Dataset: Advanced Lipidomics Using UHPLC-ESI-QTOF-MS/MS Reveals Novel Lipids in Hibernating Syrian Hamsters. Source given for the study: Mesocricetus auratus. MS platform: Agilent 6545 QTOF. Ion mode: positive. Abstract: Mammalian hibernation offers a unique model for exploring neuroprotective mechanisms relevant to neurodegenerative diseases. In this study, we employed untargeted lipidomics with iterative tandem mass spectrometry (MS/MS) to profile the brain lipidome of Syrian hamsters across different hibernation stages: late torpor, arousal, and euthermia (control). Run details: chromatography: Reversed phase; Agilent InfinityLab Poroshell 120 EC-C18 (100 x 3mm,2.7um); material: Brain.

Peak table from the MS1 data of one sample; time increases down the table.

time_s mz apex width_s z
569 1542.649 9.8e2 7 1
569 803.564 6.5e2 14 2
569 1235.839 5.7e2 8 -
569 1216.356 4.8e2 8 2
569 1188.335 4.2e2 6 2
570 877.045 1.3e3 15 2
570 946.573 7.4e2 18 1
570 1550.136 5.5e2 14 1
570 692.523 5.4e2 11 -
570 1256.334 4.5e2 8 2
572 970.515 1.0e3 22 1
572 771.579 9.0e2 14 1
572 889.568 7.3e2 17 -
572 962.568 6.4e2 21 1
572 878.667 6.1e2 14 -
572 918.544 5.3e2 14 -
572 881.556 4.0e2 21 -
573 840.527 1.6e3 18 -
573 757.622 1.5e3 13 1
573 928.527 1.0e3 18 1
573 801.551 6.2e2 14 -
573 884.534 4.2e2 15 -
575 768.555 1.5e3 13 -
575 787.554 6.7e2 13 1
575 902.524 4.8e2 11 -
575 759.523 4.7e2 8 -
575 774.543 4.7e2 17 -
575 886.549 3.9e2 14 -
576 746.568 5.4e2 18 -
577 680.480 1.7e3 15 -
577 834.523 1.0e3 50 1
577 708.511 6.1e2 14 -
577 856.505 4.8e2 60 1
579 681.483 1.2e3 11 -
579 737.539 1.0e3 15 1
579 1552.134 6.9e2 18 1
579 701.410 5.9e2 11 -
579 766.577 3.9e2 8 -
580 804.622 9.4e2 13 1
580 384.295 4.7e2 35 -
580 469.393 3.7e2 20 -
582 746.614 1.0e3 13 -
582 918.521 7.3e2 11 1
582 806.637 4.7e2 11 -
583 800.660 1.7e3 13 1
583 782.650 1.4e3 10 1
583 457.321 8.2e2 15 -
583 804.665 6.8e2 8 1
583 570.545 6.7e2 20 -
583 924.579 6.3e2 10 1
583 1024.465 6.0e2 11 -
583 799.596 4.6e2 7 -
583 403.361 4.4e2 17 -
583 151.096 4.0e2 15 -
584 395.305 1.7e3 14 1
584 423.336 1.3e3 14 -
586 429.289 1.4e3 11 1
586 816.573 1.1e3 44 -
586 747.609 9.8e2 11 -
586 771.602 7.0e2 13 1
586 732.593 6.9e2 15 -
586 823.648 5.7e2 23 -
586 415.274 4.2e2 13 -
586 377.328 3.8e2 22 -
587 950.597 1.6e3 11 1
587 409.320 1.5e3 15 1
587 443.305 1.2e3 17 -
587 741.597 3.9e2 18 -
589 762.502 1.6e3 14 1
589 825.611 1.2e3 10 1
589 598.588 7.2e2 10 -
589 812.671 6.5e2 13 1
589 437.353 6.0e2 10 -
589 1032.597 4.5e2 8 -
589 445.381 4.0e2 21 -
589 571.462 3.7e2 20 -
592 120.091 8.0e2 18 -
593 844.505 5.0e2 11 -
594 832.583 1.3e3 11 1
594 817.578 6.8e2 40 -
597 780.596 7.5e2 13 -
597 214.253 4.1e2 25 -
599 112.095 5.6e2 141 -
599 628.499 4.1e2 29 -
600 516.416 1.3e3 25 1
600 550.628 1.3e3 21 1
600 178.123 4.4e2 22 -
601 595.588 1.4e3 23 1
602 755.606 1.2e3 17 1
604 537.535 5.4e2 21 -
605 553.369 3.8e2 18 -
606 788.517 1.2e3 13 1
606 739.525 9.2e2 15 -
606 761.506 5.5e2 11 1
606 276.144 5.5e2 61 -
606 684.202 4.3e2 8 -
608 605.550 1.7e3 13 1
608 198.993 4.2e2 28 -
608 717.543 3.9e2 12 -
609 148.097 1.7e3 101 -
609 104.107 4.8e2 40 -
611 777.645 7.4e2 11 1
611 552.534 5.8e2 9 -
611 1000.464 4.8e2 13 -
611 167.154 4.2e2 47 -
611 894.520 6.2e2 12 -
611 157.170 5.6e2 48 -
611 794.610 3.9e2 18 -
613 844.653 1.5e3 11 -
613 792.549 9.0e2 8 -
613 423.336 7.7e2 15 -
613 388.317 4.8e2 50 -
613 599.461 4.4e2 23 -
613 176.139 4.4e2 45 -
614 443.305 9.0e2 14 -
614 806.643 6.2e2 18 -
614 574.514 5.3e2 11 -
616 801.611 1.6e3 10 1
616 784.666 1.0e3 13 1
616 1016.604 6.4e2 11 1
617 340.393 6.0e2 102 -
617 457.321 5.7e2 17 -
617 498.488 5.4e2 11 -
617 101.108 5.4e2 16 -
618 285.229 1.5e3 108 -
620 150.112 7.0e2 31 -
620 140.126 4.5e2 66 -
622 813.533 5.3e2 4 -
622 624.602 5.0e2 12 -
623 294.206 6.0e2 15 -
623 557.446 3.9e2 23 -
625 238.092 3.9e2 6 -
625 792.563 4.3e2 15 -
625 812.615 4.2e2 18 -
626 461.286 5.4e2 65 -
626 796.582 4.9e2 13 -
626 813.543 4.6e2 15 -
627 148.954 4.4e2 32 -
628 469.394 4.5e2 20 -
628 497.424 3.8e2 11 -
628 167.153 5.1e2 5 -
628 178.125 4.0e2 5 -
628 665.459 3.8e2 10 -
629 431.392 4.0e2 7 -
629 425.366 3.8e2 16 -
629 155.155 4.6e2 3 -
631 806.612 4.0e2 4 -
631 817.577 4.2e2 13 -
631 513.419 4.3e2 58 -
632 176.139 3.9e2 4 -
632 745.556 8.8e2 12 -
632 188.968 5.0e2 37 -
633 551.503 4.2e2 9 -
633 230.956 4.1e2 10 -
633 164.927 3.8e2 6 -
634 746.561 4.2e2 9 -
634 766.534 4.1e2 6 -
636 360.362 4.3e2 24 -
637 313.274 4.9e2 9 -
637 506.389 4.6e2 4 -
637 606.553 4.3e2 11 -
637 824.658 6.2e2 12 1
638 789.613 1.5e3 9 1
638 198.993 4.4e2 42 -
638 802.676 1.8e3 10 1
638 164.128 6.8e2 122 -
638 605.550 1.1e3 11 -
639 764.600 4.8e2 12 -
639 792.564 4.3e2 7 -
640 828.692 1.2e3 11 -
640 333.335 5.6e2 12 -
640 506.389 4.2e2 3 -
641 182.165 4.6e2 9 -
641 742.619 4.3e2 11 -
641 294.206 3.9e2 7 -
641 850.673 5.2e2 11 1
642 230.956 4.4e2 15 -
642 172.115 3.7e2 5 -
642 829.695 5.8e2 12 -
643 403.234 4.3e2 13 -
643 327.201 3.9e2 10 -
644 644.494 4.4e2 87 -
644 924.014 4.0e2 15 -
644 636.603 7.0e2 11 1
644 116.143 4.1e2 3 -
644 167.154 4.1e2 12 -
645 178.124 4.2e2 5 -
646 454.347 6.3e2 112 -
646 832.652 5.6e2 18 1
646 164.923 3.8e2 7 -
646 796.582 9.8e2 15 -
646 399.316 5.1e2 74 -
646 425.366 4.8e2 11 -
646 777.609 4.5e2 15 -
646 112.112 4.1e2 2 -
647 104.107 3.9e2 4 -
647 453.398 4.4e2 4 -
648 797.585 5.7e2 10 -
649 214.253 4.0e2 4 -
649 633.580 3.8e2 9 -
